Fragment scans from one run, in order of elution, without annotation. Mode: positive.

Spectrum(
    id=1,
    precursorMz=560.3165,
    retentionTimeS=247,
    data=[(89.060,3),(133.087,5),(144.077,4),(145.080,1),(166.091,5),(177.113,2),(178.115,1),(188.105,3),(210.115,1),(221.138,1),(229.154,1),(232.130,2),(549.329,1),(549.818,1),(557.299,5),(557.799,1),(558.307,1),(560.309,100)]
)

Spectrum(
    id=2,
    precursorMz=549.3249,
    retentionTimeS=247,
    data=[(80.057,6),(87.044,7),(89.060,90),(124.080,9),(133.086,100),(134.089,9),(144.078,59),(155.099,6),(166.090,66),(177.112,52),(188.103,14),(210.118,16),(221.139,24),(308.068,12),(349.184,9),(437.238,6),(525.282,6),(546.298,9)]
)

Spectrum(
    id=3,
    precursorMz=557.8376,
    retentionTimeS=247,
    data=[(89.059,100),(124.078,14),(133.087,86),(134.090,26),(136.073,14),(144.078,86),(155.099,35),(166.091,95),(177.114,52),(188.101,21),(210.116,39),(221.139,20),(287.147,14),(331.168,12),(365.131,13),(397.064,15),(422.202,11),(549.323,11)]
)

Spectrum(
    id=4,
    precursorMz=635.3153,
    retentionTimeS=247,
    data=[(229.153,2),(343.166,100),(344.169,28),(345.168,4),(466.229,9),(467.241,9),(468.245,3),(510.221,6),(511.228,6),(635.313,17)]
)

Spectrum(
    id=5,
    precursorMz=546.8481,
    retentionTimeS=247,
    data=[(89.060,54),(133.086,100),(144.078,30),(155.099,13),(166.091,26),(175.097,11),(177.112,53),(188.105,23),(221.143,14),(287.152,6),(309.194,8),(327.199,6),(369.073,5),(384.712,6),(544.159,6),(545.284,9),(545.346,5)]
)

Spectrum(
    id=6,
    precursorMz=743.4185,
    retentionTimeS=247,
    data=[(89.059,67),(133.086,100),(137.061,18),(177.111,45),(199.095,12),(303.168,10),(305.167,16),(349.187,26),(419.226,16),(437.242,16),(481.266,18),(569.297,10),(732.412,35),(732.906,11),(740.395,43),(740.896,18),(740.938,13),(741.393,31)]
)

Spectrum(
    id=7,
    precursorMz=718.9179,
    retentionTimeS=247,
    data=[(89.060,98),(117.090,13),(131.071,21),(133.086,100),(177.111,85),(221.139,30),(287.146,15),(313.165,12),(331.180,12),(349.184,19),(357.199,12),(371.228,28),(375.205,18),(415.256,13),(419.235,12),(503.303,16),(525.288,16),(710.403,14)]
)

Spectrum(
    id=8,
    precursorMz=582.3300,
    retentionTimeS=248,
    data=[(86.099,1),(89.060,5),(133.086,5),(144.077,5),(166.090,4),(177.112,3),(188.103,2),(210.117,2),(221.139,1),(232.130,1),(247.109,1),(265.163,1),(571.340,1),(571.838,1),(579.314,4),(579.820,3),(580.315,1),(582.323,100)]
)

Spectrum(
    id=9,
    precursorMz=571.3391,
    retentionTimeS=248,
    data=[(89.060,50),(90.064,8),(117.093,7),(124.082,6),(131.071,7),(133.086,100),(134.088,6),(144.077,49),(146.094,6),(155.100,7),(166.089,53),(177.114,39),(188.103,33),(210.116,11),(221.138,19),(232.126,6),(254.143,7),(265.166,7)]
)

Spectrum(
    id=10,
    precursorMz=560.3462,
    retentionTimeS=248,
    data=[(73.029,13),(80.056,15),(87.045,6),(89.060,85),(102.068,29),(124.081,23),(131.070,9),(133.085,100),(134.090,9),(146.093,14),(155.100,32),(166.088,9),(168.108,7),(177.113,31),(178.115,6),(199.127,9),(221.139,8),(557.308,5)]
)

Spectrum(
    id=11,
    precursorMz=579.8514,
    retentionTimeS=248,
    data=[(89.060,87),(131.071,10),(133.086,100),(144.077,66),(155.102,12),(166.090,81),(177.112,64),(188.103,51),(210.120,18),(221.138,28),(232.128,26),(276.152,12),(287.142,10),(331.182,9),(419.223,10),(571.324,15),(571.830,11),(577.285,12)]
)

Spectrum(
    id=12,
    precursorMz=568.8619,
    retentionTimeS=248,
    data=[(87.044,7),(89.059,66),(102.068,8),(124.081,10),(131.069,21),(133.086,100),(144.077,56),(154.904,7),(155.098,12),(166.089,37),(177.111,59),(188.104,33),(199.122,9),(210.118,11),(221.139,41),(232.128,9),(309.193,7),(567.302,24)]
)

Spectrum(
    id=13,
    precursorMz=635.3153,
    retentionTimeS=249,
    data=[(89.060,2),(133.086,4),(227.175,2),(343.166,100),(344.168,25),(345.173,3),(466.235,6),(467.232,6),(510.227,4),(511.227,7),(512.231,2),(635.308,24)]
)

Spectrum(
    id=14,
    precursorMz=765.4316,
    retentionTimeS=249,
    data=[(89.061,60),(133.085,100),(177.112,64),(229.151,24),(243.118,27),(300.188,19),(305.160,20),(349.178,23),(419.234,29),(437.245,24),(481.256,21),(609.326,21),(613.345,19),(754.428,25),(762.407,52),(762.932,55),(763.353,23),(763.436,37)]
)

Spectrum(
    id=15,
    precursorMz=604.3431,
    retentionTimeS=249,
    data=[(89.059,5),(122.063,1),(133.086,7),(144.076,7),(166.091,6),(177.113,3),(188.104,5),(210.117,2),(221.137,1),(232.130,3),(254.141,1),(331.174,1),(359.168,1),(523.268,1),(601.327,2),(601.836,2),(602.346,1),(604.334,100)]
)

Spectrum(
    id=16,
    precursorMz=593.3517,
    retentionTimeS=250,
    data=[(87.042,6),(89.060,63),(90.064,5),(124.079,5),(131.068,7),(133.086,100),(134.089,6),(144.077,53),(166.090,51),(177.113,44),(188.102,28),(210.117,15),(221.138,25),(232.128,9),(254.140,6),(265.166,5),(463.255,5),(590.310,7)]
)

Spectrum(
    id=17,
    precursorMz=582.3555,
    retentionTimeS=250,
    data=[(73.066,6),(80.053,5),(87.045,10),(89.060,64),(102.067,18),(111.072,5),(124.079,11),(133.085,100),(144.077,9),(146.095,18),(155.098,27),(175.097,6),(177.112,53),(188.102,6),(199.127,9),(221.141,10),(562.296,5),(580.316,6)]
)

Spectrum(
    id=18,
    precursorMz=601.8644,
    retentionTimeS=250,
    data=[(89.060,41),(131.069,8),(133.086,93),(134.089,11),(144.077,58),(161.115,8),(166.090,100),(177.112,73),(188.103,62),(210.117,38),(211.121,10),(221.144,8),(232.128,17),(254.146,14),(265.160,13),(289.155,11),(594.353,8),(595.341,7)]
)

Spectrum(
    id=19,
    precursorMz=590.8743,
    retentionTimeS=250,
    data=[(87.044,14),(89.059,100),(124.080,8),(131.071,13),(133.086,100),(144.077,94),(145.080,8),(146.095,9),(155.100,12),(166.089,66),(175.096,12),(177.113,79),(188.105,34),(210.118,29),(221.136,21),(473.175,6),(588.220,7),(589.311,26)]
)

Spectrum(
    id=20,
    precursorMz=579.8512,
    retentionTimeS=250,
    data=[(73.031,7),(80.053,10),(87.045,10),(89.060,57),(102.067,25),(117.093,6),(124.080,22),(133.086,100),(146.094,17),(155.101,20),(168.107,8),(177.112,40),(199.127,13),(210.117,6),(221.138,10),(532.954,6),(567.292,5),(576.646,5)]
)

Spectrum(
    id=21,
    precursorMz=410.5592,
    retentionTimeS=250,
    data=[(89.062,100),(102.067,69),(124.075,93),(290.028,68),(408.880,84),(408.914,70)]
)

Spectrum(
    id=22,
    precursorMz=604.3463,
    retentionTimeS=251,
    data=[(87.044,9),(89.060,67),(102.068,24),(124.081,16),(133.086,100),(146.092,12),(155.100,22),(166.089,18),(177.112,54),(178.113,9),(188.104,10),(199.125,18),(221.140,18),(359.162,18),(482.230,19),(483.232,9),(589.302,9),(601.328,9)]
)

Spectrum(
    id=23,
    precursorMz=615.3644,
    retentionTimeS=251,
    data=[(87.044,7),(89.059,48),(131.074,7),(133.086,100),(134.088,5),(144.077,54),(155.098,6),(166.090,40),(177.112,56),(188.104,36),(210.117,13),(221.138,17),(222.140,6),(232.131,14),(261.132,5),(265.163,8),(276.151,5),(309.189,5)]
)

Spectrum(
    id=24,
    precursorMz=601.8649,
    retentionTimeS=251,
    data=[(80.055,7),(89.059,46),(102.067,26),(124.081,31),(131.071,9),(133.086,100),(144.074,8),(146.094,10),(155.098,36),(166.088,8),(168.107,10),(175.100,7),(177.112,60),(188.103,7),(199.126,15),(221.138,28),(245.136,6),(265.162,10)]
)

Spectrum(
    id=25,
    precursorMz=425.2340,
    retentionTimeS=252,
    data=[(89.060,12),(133.087,11),(144.079,8),(177.119,10),(196.092,11),(204.064,10),(218.100,15),(221.139,10),(233.088,8),(233.165,10),(277.094,8),(408.184,8),(423.225,70),(423.712,8),(425.230,100)]
)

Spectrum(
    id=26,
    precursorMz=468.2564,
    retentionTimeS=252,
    data=[(110.073,3),(156.078,9),(195.099,3),(251.038,3),(271.144,6),(285.161,19),(286.170,4),(329.151,3),(343.169,19),(344.174,100),(345.178,15),(346.172,4),(389.082,4),(465.253,4)]
)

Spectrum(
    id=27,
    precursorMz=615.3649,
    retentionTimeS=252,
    data=[(89.060,59),(117.091,7),(133.086,100),(134.091,7),(144.077,50),(155.100,12),(166.090,59),(177.111,57),(178.113,8),(188.105,29),(210.116,10),(221.138,18),(232.130,10),(254.144,14),(265.161,10),(283.174,8),(611.821,13),(613.336,9)]
)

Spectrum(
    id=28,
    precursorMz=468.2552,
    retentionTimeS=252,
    data=[(98.937,3),(120.078,3),(156.076,7),(179.095,3),(207.051,3),(225.133,3),(270.135,6),(271.146,4),(283.145,6),(285.161,33),(286.164,9),(299.181,4),(329.146,3),(343.165,20),(344.172,100),(345.176,46),(346.177,5),(468.251,5)]
)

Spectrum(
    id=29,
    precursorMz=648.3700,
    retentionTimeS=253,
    data=[(89.059,6),(122.063,1),(133.087,8),(144.077,6),(166.090,7),(177.112,4),(188.103,5),(210.119,3),(221.140,2),(232.130,2),(254.140,1),(298.166,1),(637.392,1),(645.350,3),(645.874,3),(646.354,2),(646.388,2),(648.362,100)]
)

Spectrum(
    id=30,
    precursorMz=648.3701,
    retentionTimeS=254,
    data=[(89.061,11),(102.069,2),(124.083,3),(133.088,16),(144.078,7),(155.105,3),(166.092,5),(168.108,1),(177.114,6),(188.106,6),(210.120,4),(221.140,3),(232.132,3),(265.164,2),(645.360,4),(645.882,5),(646.386,2),(648.370,100)]
)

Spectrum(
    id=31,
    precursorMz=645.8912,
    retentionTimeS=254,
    data=[(80.055,9),(87.044,8),(89.061,39),(102.069,19),(131.074,10),(133.088,100),(144.079,9),(146.097,10),(155.103,21),(166.092,18),(168.109,8),(177.113,61),(188.105,17),(199.127,10),(219.125,8),(221.142,17),(232.134,17),(644.022,45)]
)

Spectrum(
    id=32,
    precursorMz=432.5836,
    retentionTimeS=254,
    data=[(73.030,24),(80.056,10),(87.046,11),(89.061,80),(102.069,33),(107.072,8),(111.078,6),(124.083,35),(133.088,100),(151.100,8),(155.097,8),(159.090,6),(166.090,10),(174.084,6),(177.115,38),(272.181,11),(343.156,6),(413.072,6)]
)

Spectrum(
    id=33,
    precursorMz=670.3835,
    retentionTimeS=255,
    data=[(89.061,8),(133.089,20),(144.080,8),(155.103,3),(166.093,10),(177.116,9),(188.109,5),(210.119,6),(221.141,3),(232.131,3),(413.129,2),(622.033,3),(659.397,2),(659.897,2),(667.377,3),(667.887,5),(668.395,2),(670.386,100)]
)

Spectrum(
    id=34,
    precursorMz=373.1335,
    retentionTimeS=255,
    data=[(228.081,11),(243.105,5),(253.101,9),(254.098,9),(271.103,56),(272.105,10),(281.085,30),(282.111,6),(298.091,6),(313.114,100),(314.115,20),(355.122,17)]
)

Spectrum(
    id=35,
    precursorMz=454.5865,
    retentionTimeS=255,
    data=[(73.029,9),(80.057,10),(89.062,100),(102.070,13),(124.083,36),(133.089,69),(134.094,18),(144.079,36),(146.097,19),(166.094,19),(168.111,8),(177.116,63),(190.121,9),(199.101,9),(221.141,20),(305.167,8),(349.186,9),(452.917,29)]
)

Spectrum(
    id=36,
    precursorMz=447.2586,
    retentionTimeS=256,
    data=[(73.031,15),(80.055,22),(87.046,12),(89.062,77),(102.070,43),(117.094,7),(122.066,6),(124.083,38),(133.088,100),(134.091,13),(137.064,10),(144.079,8),(155.101,28),(166.092,7),(177.116,34),(221.146,6),(375.136,7),(429.103,6)]
)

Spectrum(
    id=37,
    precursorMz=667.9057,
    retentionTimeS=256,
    data=[(87.046,19),(89.062,68),(90.065,8),(102.070,11),(124.085,13),(131.074,13),(133.088,100),(134.095,9),(144.085,11),(155.103,27),(175.098,12),(177.116,81),(199.129,23),(219.127,9),(221.143,35),(243.154,8),(265.170,7),(665.265,7)]
)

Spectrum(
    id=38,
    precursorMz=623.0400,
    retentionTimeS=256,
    data=[(289.946,5),(331.957,9),(351.962,7),(393.974,15),(413.981,10),(415.977,12),(455.990,15),(475.998,19),(477.993,32),(478.989,4),(540.008,86),(541.011,10),(558.019,29),(623.036,100)]
)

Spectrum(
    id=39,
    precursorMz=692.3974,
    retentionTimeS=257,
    data=[(87.044,3),(89.060,12),(117.092,3),(133.086,27),(134.090,4),(144.078,7),(155.099,5),(166.090,12),(177.112,18),(178.118,3),(188.105,10),(210.124,4),(221.144,5),(232.128,3),(689.374,4),(689.887,6),(690.424,6),(692.392,100)]
)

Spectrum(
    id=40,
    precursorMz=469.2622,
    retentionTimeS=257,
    data=[(73.030,8),(89.060,50),(102.070,9),(117.092,6),(124.081,26),(133.087,40),(144.077,18),(146.093,5),(155.101,11),(166.094,16),(177.113,22),(188.100,6),(344.175,8),(345.183,13),(437.238,5),(447.095,11),(467.250,34),(469.257,100)]
)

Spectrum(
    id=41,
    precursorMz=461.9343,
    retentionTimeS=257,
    data=[(58.041,9),(73.028,14),(80.055,24),(89.060,82),(102.069,41),(111.075,7),(124.083,20),(131.068,6),(133.087,100),(134.088,6),(137.065,7),(144.077,11),(146.095,9),(155.099,20),(177.115,30),(188.100,9),(221.142,14),(283.179,6)]
)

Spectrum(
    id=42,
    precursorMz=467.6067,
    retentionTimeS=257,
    data=[(80.054,10),(87.046,9),(89.061,44),(102.069,19),(124.081,20),(131.070,9),(133.087,100),(135.102,8),(144.078,34),(146.094,16),(166.091,23),(175.097,8),(177.112,33),(178.118,8),(188.104,7),(344.173,8),(345.187,8),(349.185,10)]
)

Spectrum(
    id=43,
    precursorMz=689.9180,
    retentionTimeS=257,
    data=[(87.044,13),(89.060,64),(102.070,9),(124.080,9),(133.087,100),(134.092,12),(144.078,21),(146.095,21),(155.098,11),(157.086,10),(166.090,12),(168.106,15),(177.115,86),(199.126,11),(210.115,10),(221.140,51),(232.130,9),(309.191,13)]
)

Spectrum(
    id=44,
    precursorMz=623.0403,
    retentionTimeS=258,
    data=[(331.956,7),(351.963,4),(393.971,16),(413.976,8),(415.974,9),(455.987,16),(457.981,4),(466.234,6),(467.238,5),(475.996,18),(477.988,32),(478.994,4),(540.006,85),(541.012,9),(558.015,26),(623.031,100)]
)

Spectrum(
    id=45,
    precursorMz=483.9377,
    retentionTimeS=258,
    data=[(80.054,6),(89.060,49),(102.067,17),(124.081,11),(131.071,8),(133.087,52),(144.077,22),(146.094,9),(166.090,16),(177.112,33),(178.116,6),(188.102,6),(221.142,8),(232.129,5),(481.262,5),(481.925,26),(482.261,17),(483.931,100)]
)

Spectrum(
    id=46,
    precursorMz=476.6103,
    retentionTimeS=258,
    data=[(73.029,7),(80.054,6),(87.042,8),(89.060,65),(90.063,5),(102.068,35),(111.072,6),(124.081,28),(133.086,100),(144.077,17),(146.094,12),(155.100,10),(166.090,17),(175.096,8),(177.111,35),(188.106,10),(210.117,8),(221.139,12)]
)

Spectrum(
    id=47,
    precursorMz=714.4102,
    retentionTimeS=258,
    data=[(87.045,6),(89.060,28),(133.086,73),(134.090,9),(144.077,14),(146.094,12),(155.099,10),(168.105,6),(177.112,45),(188.107,9),(199.126,10),(210.118,8),(221.138,17),(254.145,6),(265.165,8),(711.933,7),(712.426,7),(714.400,100)]
)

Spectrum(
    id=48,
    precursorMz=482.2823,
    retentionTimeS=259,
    data=[(73.030,12),(80.055,12),(87.044,8),(89.060,82),(90.062,14),(102.068,34),(124.080,31),(133.086,100),(144.077,45),(146.094,14),(166.090,20),(168.107,10),(177.112,51),(210.118,7),(221.141,22),(305.160,10),(349.185,7),(393.210,10)]
)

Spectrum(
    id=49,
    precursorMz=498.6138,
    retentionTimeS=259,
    data=[(73.028,16),(80.055,16),(87.044,13),(89.060,75),(102.068,23),(117.090,12),(124.082,15),(133.086,100),(144.078,57),(155.098,13),(166.090,48),(177.112,66),(188.104,16),(210.118,16),(221.138,30),(232.128,11),(496.598,83),(496.934,61)]
)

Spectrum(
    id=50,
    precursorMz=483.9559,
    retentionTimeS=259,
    data=[(73.029,17),(80.055,24),(89.061,68),(102.068,35),(124.081,35),(133.086,100),(144.075,34),(155.098,16),(166.089,25),(168.104,9),(177.112,48),(221.141,14),(305.157,8),(349.186,11),(393.207,11),(481.268,9),(481.916,10),(482.261,17)]
)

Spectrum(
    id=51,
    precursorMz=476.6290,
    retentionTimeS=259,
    data=[(58.041,6),(73.028,23),(80.055,15),(87.045,15),(89.060,40),(102.068,41),(111.073,8),(117.093,7),(124.080,22),(133.086,100),(134.089,5),(144.076,19),(146.095,9),(155.098,12),(175.098,7),(177.113,30),(221.139,13),(265.173,6)]
)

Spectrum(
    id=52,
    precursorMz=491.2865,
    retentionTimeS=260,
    data=[(73.028,12),(80.055,17),(87.044,9),(89.060,63),(90.063,7),(102.068,39),(124.081,39),(131.071,5),(133.086,100),(144.079,17),(146.094,6),(155.100,13),(166.091,12),(177.113,47),(188.103,6),(210.117,7),(221.139,7),(232.135,5)]
)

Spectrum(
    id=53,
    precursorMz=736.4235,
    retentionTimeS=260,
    data=[(89.060,40),(124.081,6),(133.086,44),(134.091,8),(146.093,10),(155.099,26),(166.091,14),(175.097,11),(177.113,33),(188.104,13),(199.125,9),(210.121,18),(221.137,17),(243.153,14),(265.166,8),(547.334,6),(734.434,7),(736.413,100)]
)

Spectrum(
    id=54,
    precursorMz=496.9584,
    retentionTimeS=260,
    data=[(89.060,65),(102.067,24),(124.080,27),(131.071,10),(133.086,100),(134.090,11),(144.077,56),(146.094,18),(155.101,7),(166.089,27),(168.108,12),(177.112,54),(184.072,8),(188.104,16),(221.137,20),(393.216,8),(437.236,10),(481.261,10)]
)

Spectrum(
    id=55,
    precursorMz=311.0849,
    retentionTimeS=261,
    data=[(65.039,8),(92.050,54),(93.054,5),(108.045,72),(110.035,4),(110.060,6),(124.051,4),(125.058,6),(127.050,6),(141.054,13),(154.061,18),(155.068,5),(156.011,27),(156.077,100),(157.079,8),(173.057,12),(230.078,6),(245.104,7)]
)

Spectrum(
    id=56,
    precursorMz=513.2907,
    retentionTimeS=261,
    data=[(73.028,6),(89.060,46),(102.068,21),(122.064,5),(124.081,27),(133.085,100),(144.077,29),(146.093,12),(155.098,10),(166.090,30),(177.111,41),(188.103,13),(210.119,9),(221.140,13),(254.144,6),(349.183,6),(511.277,20),(511.614,14)]
)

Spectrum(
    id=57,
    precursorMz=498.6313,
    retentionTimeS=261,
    data=[(73.029,12),(80.054,8),(87.045,14),(89.060,77),(102.067,20),(124.081,23),(133.087,100),(144.078,28),(166.092,25),(168.108,17),(177.113,42),(184.074,10),(188.103,17),(221.139,16),(393.207,8),(437.245,14),(496.593,7),(496.933,15)]
)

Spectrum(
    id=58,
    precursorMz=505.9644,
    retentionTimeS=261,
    data=[(73.028,12),(80.055,10),(87.044,9),(89.060,58),(102.068,38),(124.081,32),(133.085,100),(134.088,6),(144.077,11),(146.094,16),(155.099,11),(166.091,6),(177.112,50),(188.104,10),(210.118,5),(221.138,10),(232.129,4),(254.141,5)]
)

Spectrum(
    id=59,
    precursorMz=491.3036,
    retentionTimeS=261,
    data=[(73.029,17),(80.056,14),(87.044,12),(89.060,100),(102.067,46),(111.074,7),(124.081,48),(131.067,7),(133.086,72),(134.093,9),(144.074,7),(146.093,17),(155.101,8),(177.112,32),(188.101,7),(221.138,10),(311.087,9),(338.125,7)]
)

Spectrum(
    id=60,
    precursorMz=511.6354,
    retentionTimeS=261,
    data=[(80.054,19),(89.060,87),(102.068,35),(124.081,31),(133.086,100),(134.090,12),(144.077,35),(146.094,17),(155.100,19),(166.089,37),(168.106,8),(177.112,61),(188.102,15),(210.117,10),(221.136,19),(232.129,9),(393.212,10),(437.238,12)]
)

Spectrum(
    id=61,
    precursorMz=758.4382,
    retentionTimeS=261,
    data=[(89.060,43),(102.067,22),(117.091,14),(124.083,12),(133.086,82),(144.077,21),(155.098,23),(166.090,18),(177.112,56),(188.105,12),(199.126,16),(221.138,18),(243.153,30),(276.167,11),(327.199,10),(353.221,9),(755.944,18),(758.427,100)]
)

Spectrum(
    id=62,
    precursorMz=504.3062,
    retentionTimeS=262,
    data=[(73.029,8),(80.055,14),(87.044,6),(89.060,38),(102.068,25),(111.073,7),(117.088,3),(124.081,33),(133.086,100),(134.092,3),(144.075,13),(146.094,4),(155.101,9),(166.090,16),(175.099,4),(177.112,37),(221.141,6),(232.127,3)]
)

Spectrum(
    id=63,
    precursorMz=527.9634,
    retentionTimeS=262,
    data=[(73.028,2),(89.060,8),(124.081,3),(131.071,2),(133.087,19),(144.076,11),(146.095,3),(166.090,7),(177.112,11),(188.102,5),(210.117,5),(221.137,4),(232.130,6),(254.144,2),(525.280,1),(525.952,21),(526.285,15),(527.957,100)]
)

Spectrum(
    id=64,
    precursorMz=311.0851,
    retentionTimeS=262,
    data=[(65.039,4),(92.050,53),(93.053,3),(108.044,76),(110.062,4),(124.051,4),(125.058,5),(127.052,5),(141.053,8),(154.061,14),(155.069,7),(156.012,24),(156.077,100),(157.080,4),(173.059,12),(218.022,5),(230.081,5),(245.104,5)]
)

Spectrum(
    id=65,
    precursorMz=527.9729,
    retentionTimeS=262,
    data=[(80.055,9),(89.060,66),(102.068,28),(124.080,30),(133.086,100),(134.090,9),(144.077,33),(146.093,12),(155.100,9),(166.091,20),(177.112,52),(188.106,15),(221.140,15),(232.131,7),(393.208,8),(437.240,9),(525.948,16),(526.288,20)]
)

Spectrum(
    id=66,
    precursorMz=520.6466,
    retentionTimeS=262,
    data=[(73.029,19),(80.055,15),(87.043,8),(89.060,67),(102.067,52),(111.072,6),(124.081,58),(133.086,100),(134.090,7),(144.078,13),(146.093,16),(155.099,17),(166.090,12),(175.097,5),(177.112,39),(188.102,9),(210.117,6),(221.140,11)]
)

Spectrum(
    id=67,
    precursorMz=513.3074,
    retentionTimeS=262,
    data=[(80.055,11),(87.044,18),(89.060,86),(90.062,8),(102.069,11),(124.081,45),(133.085,100),(144.077,41),(146.095,21),(155.100,11),(166.089,31),(175.097,9),(177.112,67),(188.104,15),(210.117,12),(221.139,37),(481.261,15),(511.271,18)]
)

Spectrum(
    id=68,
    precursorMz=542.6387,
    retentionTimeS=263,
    data=[(89.059,8),(102.066,3),(124.082,2),(133.086,18),(144.077,11),(166.090,10),(177.113,12),(188.103,3),(210.115,4),(221.138,5),(232.130,3),(254.141,2),(265.163,3),(309.196,3),(481.266,2),(540.626,13),(540.964,13),(542.632,100)]
)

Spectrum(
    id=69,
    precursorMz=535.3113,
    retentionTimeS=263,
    data=[(87.043,9),(89.060,63),(102.068,16),(124.080,26),(131.068,8),(133.086,100),(137.062,5),(144.077,36),(146.094,12),(155.099,17),(166.090,29),(175.096,6),(177.112,56),(188.103,20),(210.118,14),(221.138,12),(232.130,11),(265.166,9)]
)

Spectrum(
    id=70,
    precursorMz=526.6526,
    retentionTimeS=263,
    data=[(89.060,62),(102.067,30),(124.080,30),(131.071,12),(133.086,100),(144.077,33),(146.093,18),(155.099,16),(166.092,32),(175.096,7),(177.112,54),(188.103,11),(199.125,10),(210.114,13),(219.118,6),(221.136,11),(254.145,6),(437.238,9)]
)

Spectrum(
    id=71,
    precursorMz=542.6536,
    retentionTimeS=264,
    data=[(80.055,9),(87.044,7),(89.060,56),(102.068,13),(124.081,26),(133.086,100),(134.091,9),(144.077,36),(155.099,7),(166.090,28),(168.107,7),(177.112,40),(188.104,15),(210.117,9),(221.139,13),(349.184,6),(540.626,15),(540.960,8)]
)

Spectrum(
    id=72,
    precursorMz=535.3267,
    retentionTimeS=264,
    data=[(73.029,11),(80.055,11),(87.044,6),(89.060,63),(102.068,44),(124.081,42),(133.086,100),(134.090,6),(144.077,11),(146.094,19),(155.099,13),(166.090,9),(175.096,8),(177.112,46),(188.102,7),(221.139,11),(232.130,6),(532.618,5)]
)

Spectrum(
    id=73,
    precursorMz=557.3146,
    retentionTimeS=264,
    data=[(87.042,1),(89.060,5),(133.087,12),(134.089,2),(144.078,9),(166.091,7),(177.113,7),(188.104,6),(210.114,5),(221.137,2),(232.128,4),(254.143,4),(265.167,1),(309.190,2),(349.180,1),(555.301,14),(555.637,14),(557.307,100)]
)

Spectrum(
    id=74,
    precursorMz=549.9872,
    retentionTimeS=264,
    data=[(89.060,59),(102.068,19),(124.081,14),(131.069,9),(133.086,100),(144.077,57),(146.093,15),(155.099,16),(166.090,78),(177.112,45),(188.103,44),(191.768,6),(199.126,7),(210.117,25),(221.137,23),(232.130,16),(254.144,13),(265.164,7)]
)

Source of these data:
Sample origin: Homo sapiens
Mass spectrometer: maXis
Study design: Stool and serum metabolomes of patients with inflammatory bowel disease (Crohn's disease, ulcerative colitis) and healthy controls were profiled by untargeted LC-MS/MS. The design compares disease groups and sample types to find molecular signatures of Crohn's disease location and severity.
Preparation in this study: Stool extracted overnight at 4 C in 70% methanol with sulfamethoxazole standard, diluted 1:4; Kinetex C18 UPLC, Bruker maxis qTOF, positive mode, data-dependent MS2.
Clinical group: ulcerative colitis
Material: feces
Title: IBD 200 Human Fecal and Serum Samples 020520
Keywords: human, fecal, IBD
